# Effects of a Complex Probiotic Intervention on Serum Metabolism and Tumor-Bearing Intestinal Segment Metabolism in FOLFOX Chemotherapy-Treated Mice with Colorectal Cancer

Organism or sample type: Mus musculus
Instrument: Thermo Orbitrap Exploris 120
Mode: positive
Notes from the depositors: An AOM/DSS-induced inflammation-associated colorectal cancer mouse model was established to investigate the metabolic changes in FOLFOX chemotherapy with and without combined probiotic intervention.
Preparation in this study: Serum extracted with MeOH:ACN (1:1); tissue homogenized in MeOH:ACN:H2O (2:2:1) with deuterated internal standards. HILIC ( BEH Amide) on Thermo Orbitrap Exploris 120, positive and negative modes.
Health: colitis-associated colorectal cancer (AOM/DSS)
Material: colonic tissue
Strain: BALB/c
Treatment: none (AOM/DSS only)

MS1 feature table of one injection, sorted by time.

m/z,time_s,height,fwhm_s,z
887.095,169,3.0e5,3,-
888.094,169,2.8e5,3,-
832.576,169,2.7e5,3,-
770.068,169,2.6e5,3,-
505.057,169,2.4e5,3,-
950.602,169,2.2e5,3,-
132.077,169,2.2e5,12,-
813.684,169,2.2e5,3,-
701.073,169,2.1e5,3,2
271.007,169,1.7e5,4,-
583.048,169,1.6e5,3,-
449.543,169,1.4e5,3,-
226.083,169,1.4e5,3,-
155.081,169,1.3e5,6,-
324.529,169,1.2e5,4,-
388.034,170,1.3e6,4,2
127.019,170,4.1e5,3,-
300.192,170,3.7e5,4,-
415.994,170,2.1e5,5,-
844.566,170,1.8e5,3,-
223.006,170,1.8e5,7,-
276.155,170,1.4e5,3,-
960.593,170,1.2e5,3,-
773.077,170,1.7e6,5,1
127.123,170,1.7e6,12,-
523.047,170,1.7e6,6,1
413.997,170,1.7e6,6,-
648.059,170,1.1e6,5,-
539.021,170,9.8e5,6,1
207.080,170,8.4e5,3,-
274.165,170,7.5e5,4,-
168.044,170,5.4e5,3,-
789.048,170,5.0e5,5,-
650.052,170,3.8e5,5,-
304.198,170,3.7e5,4,-
156.102,170,3.4e5,12,-
649.055,170,3.3e5,5,-
898.084,170,3.2e5,4,1
718.552,170,3.1e5,4,-
656.044,170,2.8e5,5,-
291.016,170,2.4e5,7,-
593.535,170,2.3e5,4,-
843.568,170,2.0e5,3,-
111.092,170,1.9e5,20,-
168.065,170,1.8e5,8,-
835.579,170,1.7e5,3,-
711.065,170,1.5e5,4,-
306.994,170,1.3e5,6,-
586.052,170,1.3e5,4,-
92.016,170,1.3e5,9,-
665.032,170,1.3e5,4,-
915.062,170,1.2e5,3,-
916.059,170,1.2e5,3,1
120.048,171,2.2e6,12,-
398.033,171,1.6e6,7,1
398.020,171,1.5e6,6,1
189.018,171,1.3e6,9,1
230.044,171,1.1e6,9,1
314.032,171,1.1e6,7,1
246.022,171,1.0e6,9,-
330.010,171,1.0e6,7,-
102.037,171,8.2e5,11,-
273.006,171,6.2e5,7,1
163.978,171,5.3e5,7,-
125.071,171,1.2e5,12,-
204.995,172,1.6e6,9,-
288.983,172,6.8e5,7,-
314.136,172,2.8e5,3,-
686.012,172,2.3e5,3,-
795.058,172,2.2e5,3,-
276.101,172,2.0e5,3,-
811.028,172,1.8e5,3,-
670.037,172,1.7e5,3,-
174.160,172,1.7e5,14,-
361.244,172,1.5e5,3,-
142.086,172,1.4e5,14,-
545.028,172,1.4e5,3,-
104.071,172,2.1e6,3,-
493.130,172,8.1e5,3,-
243.101,172,6.5e5,3,-
143.118,172,3.8e5,4,-
435.977,172,2.4e5,5,-
200.176,172,2.4e5,15,-
202.107,172,1.7e5,2,-
435.989,172,1.7e5,4,-
325.162,172,1.5e5,5,-
119.083,172,1.3e5,5,-
561.000,172,1.2e5,4,-
265.070,173,4.9e5,3,-
420.016,173,3.1e5,5,-
420.002,173,2.8e5,5,-
371.265,173,2.4e5,8,-
200.077,173,2.3e5,4,-
295.000,173,1.9e5,5,-
390.085,173,1.5e5,3,-
241.103,173,1.4e5,3,-
310.965,174,4.5e5,5,-
233.113,174,3.1e5,3,-
294.988,174,2.4e5,6,-
222.059,174,2.2e5,4,-
219.097,174,2.0e5,3,-
326.939,174,1.8e5,5,-
287.052,174,1.8e5,3,-
316.982,174,1.7e5,6,-
83.060,174,1.9e6,14,-
278.117,174,1.3e6,3,1
169.986,174,1.1e6,7,-
185.960,174,6.9e5,6,-
229.994,174,3.1e5,7,-
245.972,174,3.0e5,6,-
332.956,174,2.5e5,5,-
260.106,174,2.2e5,3,-
175.001,174,1.7e5,9,-
179.118,174,1.7e5,18,-
348.930,174,1.4e5,4,-
119.118,175,1.5e6,6,1
162.112,175,8.6e5,3,-
274.187,175,7.4e5,6,-
106.086,175,5.9e5,4,-
160.097,175,5.6e5,4,-
316.186,175,4.2e5,4,-
101.107,175,2.1e5,10,-
112.087,176,1.1e6,12,-
141.066,176,8.6e5,3,-
97.076,176,5.9e5,13,-
182.081,176,5.8e5,3,-
184.003,176,5.5e5,6,-
144.102,176,5.4e5,6,-
299.118,176,4.9e5,3,-
180.978,176,4.4e5,7,-
98.071,176,4.2e5,9,-
164.109,176,3.2e5,7,-
315.093,176,3.1e5,3,-
107.967,176,2.6e5,5,-
188.128,176,2.1e5,7,-
240.003,176,1.6e5,4,-
144.982,176,1.6e5,16,-
206.027,176,1.6e5,6,-
197.992,176,1.3e5,3,-
222.005,176,1.3e5,5,-
270.937,176,1.2e5,3,-
276.180,176,1.7e6,3,-
145.133,176,7.0e5,3,-
168.025,176,4.6e5,6,-
318.191,176,4.6e5,3,-
309.138,176,4.2e5,6,1
247.004,176,2.9e5,3,-
170.081,176,2.4e5,3,-
180.102,176,1.6e5,3,-
297.991,176,1.6e5,3,-
322.990,176,1.5e5,3,-
143.995,176,1.4e5,7,-
182.066,177,1.3e5,9,-
85.030,178,1.7e6,3,-
226.105,178,1.7e6,3,-
246.145,178,1.6e6,3,-
214.039,178,1.4e6,3,-
198.061,178,9.5e5,3,-
85.028,178,8.2e5,3,-
161.128,178,5.0e5,3,-
206.077,178,2.3e5,4,-
790.559,178,1.8e5,5,-
200.005,178,1.5e5,4,-
760.586,178,1.4e5,4,-
407.239,178,2.3e6,2,-
145.049,178,1.0e6,3,-
239.087,178,7.9e5,3,-
274.049,178,7.1e5,4,-
100.113,178,5.1e5,3,-
134.117,178,4.6e5,6,-
704.578,178,3.6e5,4,-
313.057,178,3.2e5,3,-
731.606,178,2.9e5,3,-
117.068,178,2.2e5,3,-
286.176,178,2.1e5,3,-
813.684,178,2.0e5,3,-
347.193,178,2.0e5,4,-
540.447,178,1.8e5,3,-
123.941,178,1.8e5,6,-
307.045,178,1.4e5,4,-
245.124,179,1.2e6,4,-
290.182,179,5.3e5,3,-
323.039,179,4.4e5,3,-
329.032,179,3.5e5,4,-
430.277,179,2.5e5,3,-
262.979,179,2.5e5,6,-
200.103,179,2.3e5,5,-
144.927,179,1.6e5,5,-
496.422,179,1.5e5,6,-
120.048,180,6.0e5,3,-
75.055,180,5.4e5,3,-
174.124,180,4.4e5,3,-
97.076,180,3.4e5,4,-
120.108,180,3.4e5,16,-
201.934,180,2.8e5,11,-
195.881,180,5.3e5,14,-
196.952,180,4.9e5,8,-
162.899,180,4.4e5,19,-
639.695,180,3.1e5,9,-
396.790,180,2.3e5,11,-
376.929,181,1.9e6,5,1
294.929,181,1.7e6,6,1
191.982,181,1.6e6,3,-
139.915,181,9.3e5,18,1
120.966,181,3.9e5,7,-
350.896,181,3.6e5,6,-
183.006,181,3.0e5,4,-
193.981,181,2.4e5,3,-
193.962,181,2.0e5,4,-
313.899,181,1.8e5,5,-
178.863,181,1.5e5,5,-
514.840,181,1.4e5,9,-
233.078,181,1.3e5,8,-
412.764,182,2.2e6,4,1
316.920,182,2.2e6,3,1
218.943,182,2.2e6,4,1
180.871,182,1.8e6,5,-
428.796,182,1.7e6,3,-
472.785,182,1.5e6,3,1
140.047,182,1.4e6,3,-
203.175,182,1.3e6,3,-
192.906,182,1.3e6,3,-
274.852,182,1.3e6,3,-
568.783,182,1.3e6,2,-
156.042,182,1.2e6,3,-
336.890,182,1.2e6,3,-
340.056,182,1.2e6,2,-
392.906,182,1.1e6,4,1
630.780,182,1.1e6,3,-
486.837,182,1.1e6,3,-
530.826,182,9.8e5,3,-
238.913,182,9.3e5,3,-
374.809,182,9.3e5,3,-
628.800,182,9.1e5,3,-
414.897,182,8.6e5,3,-
532.805,182,6.8e5,3,-
140.936,182,6.5e5,3,-
334.874,182,6.3e5,3,-
634.740,182,6.1e5,3,-
474.906,182,6.1e5,5,1
741.531,182,5.9e5,3,1
632.762,182,5.8e5,3,-
668.736,182,5.6e5,3,-
670.718,182,5.5e5,3,-
672.696,182,5.2e5,3,-
570.759,182,5.0e5,3,-
166.950,182,4.9e5,3,-
274.910,182,4.9e5,4,-
636.718,182,4.8e5,5,1
490.883,182,4.7e5,4,-
772.525,182,4.7e5,3,1
276.850,182,4.5e5,3,-
356.855,182,4.4e5,3,-
534.784,182,4.4e5,3,-
510.741,182,4.3e5,3,-
572.738,182,4.1e5,3,-
476.763,182,4.0e5,4,-
454.832,182,3.9e5,3,-
237.892,182,3.8e5,4,-
112.896,182,3.8e5,5,-
193.998,182,3.7e5,3,-
608.718,182,3.7e5,2,-
536.764,182,3.5e5,4,-
572.883,182,3.4e5,4,-
574.718,182,3.4e5,4,-
122.924,182,3.1e5,3,-
194.905,182,3.1e5,3,-
376.806,182,3.0e5,3,-
376.825,182,3.0e5,2,-
294.879,182,2.8e5,3,-
772.654,182,2.6e5,3,-
98.926,182,2.5e5,5,-
375.803,182,2.4e5,5,-
334.814,182,2.3e5,3,-
512.720,182,2.2e5,4,-
220.901,182,2.2e5,3,-
293.858,182,2.2e5,3,-
312.902,182,2.0e5,5,-
614.815,182,1.9e5,4,-
335.868,182,1.9e5,3,-
336.852,182,1.8e5,4,-
492.881,182,1.8e5,3,-
612.817,182,1.8e5,5,-
208.014,182,1.8e5,3,-
574.881,182,1.7e5,4,-
411.877,182,1.7e5,3,-
734.700,182,1.6e5,3,-
381.159,182,1.5e5,3,-
475.760,182,1.4e5,6,-
189.967,182,1.3e5,3,-
710.795,182,1.3e5,4,-
538.765,182,1.3e5,3,-
152.022,182,1.3e5,3,-
355.154,182,1.2e5,5,-
334.918,182,1.2e5,8,-
370.754,182,2.0e6,7,-
474.764,182,9.5e5,4,-
674.675,182,5.1e5,5,-
246.156,182,4.6e5,3,-
138.919,182,4.1e5,5,-
378.786,182,3.8e5,6,-
774.634,182,2.7e5,5,1
182.888,182,2.5e5,3,-
331.209,182,2.3e5,4,-
810.606,182,2.1e5,3,-
416.761,182,2.0e5,3,-
468.731,182,1.7e5,4,-
79.990,182,1.7e5,6,-
812.590,182,1.7e5,4,-
550.676,182,1.7e5,4,-
612.673,182,1.6e5,4,-
736.675,182,1.6e5,6,-
874.592,182,1.5e5,4,-
197.140,182,1.5e5,5,-
431.770,182,1.4e5,9,-
836.633,182,1.3e5,5,-
480.740,182,1.3e5,5,-
197.879,182,1.3e5,14,-
414.744,183,1.2e6,7,-
476.744,183,1.2e6,7,-
638.699,183,1.2e6,8,-
86.909,183,1.2e6,5,-
376.788,183,1.0e6,7,-
276.831,183,8.3e5,7,-
640.698,183,6.8e5,8,1
416.742,183,6.1e5,7,-
676.653,183,6.1e5,7,1
514.699,183,5.5e5,7,-
478.742,183,5.0e5,7,-
452.700,183,4.3e5,7,-
578.698,183,4.1e5,8,-
318.783,183,3.7e5,7,-
738.655,183,3.4e5,7,-
776.611,183,3.1e5,6,1
538.743,183,3.0e5,7,-
516.698,183,2.9e5,7,-
876.571,183,2.5e5,5,1
222.823,183,2.5e5,5,-
438.788,183,2.2e5,6,-
740.654,183,2.1e5,8,-
614.653,183,2.0e5,6,-
416.864,183,1.9e5,7,-
293.101,183,1.7e5,2,-
680.652,183,1.4e5,7,-
540.741,183,1.4e5,6,-
224.821,183,1.4e5,4,-
616.652,183,1.3e5,5,-
418.740,183,1.2e5,5,-
576.699,184,6.6e5,8,-
322.187,184,4.2e5,3,-
373.133,184,3.6e5,3,-
338.076,184,2.7e5,3,-
338.832,184,2.4e5,6,-
838.612,184,2.2e5,5,-
334.190,184,2.2e5,3,-
840.612,184,1.8e5,7,-
454.698,184,1.7e5,7,-
374.750,184,1.6e5,7,-
255.145,184,7.7e5,15,-
174.123,184,6.5e5,5,-
277.827,184,2.9e5,12,-
300.120,184,2.1e5,3,-
120.097,184,2.1e5,7,-
221.113,184,1.9e5,3,-
87.066,184,1.8e5,8,-
277.105,184,1.3e5,7,-
284.064,185,8.3e5,3,-
99.092,185,3.0e5,16,-
245.124,185,1.7e5,5,-
141.066,185,1.7e5,14,-
227.139,185,1.4e5,4,-
162.112,186,1.8e6,3,-
161.092,186,1.3e6,3,-
127.123,186,6.7e5,16,-
156.149,186,5.4e5,21,-
145.108,186,2.8e5,19,-
237.004,186,2.4e5,3,-
377.783,186,2.1e5,11,-
142.086,186,1.6e5,15,-
232.001,186,1.5e5,5,-
101.071,186,1.4e5,15,-
232.154,186,1.2e5,13,-
263.134,186,1.2e5,6,-
127.050,186,5.8e5,9,-
241.154,186,5.4e5,16,1
188.128,186,2.6e5,5,-
417.737,186,2.1e5,10,-
348.170,186,1.9e5,3,-
577.695,186,1.8e5,9,-
335.791,186,1.7e5,11,-
560.725,186,1.4e5,7,-
191.102,187,6.2e5,3,-
381.960,187,5.4e5,3,-
333.793,187,5.0e5,11,-
286.105,187,4.8e5,3,-
415.738,187,4.7e5,10,-
344.004,187,3.8e5,3,-
354.780,187,3.2e5,9,-
477.739,187,3.2e5,10,-
300.811,187,2.5e5,14,-
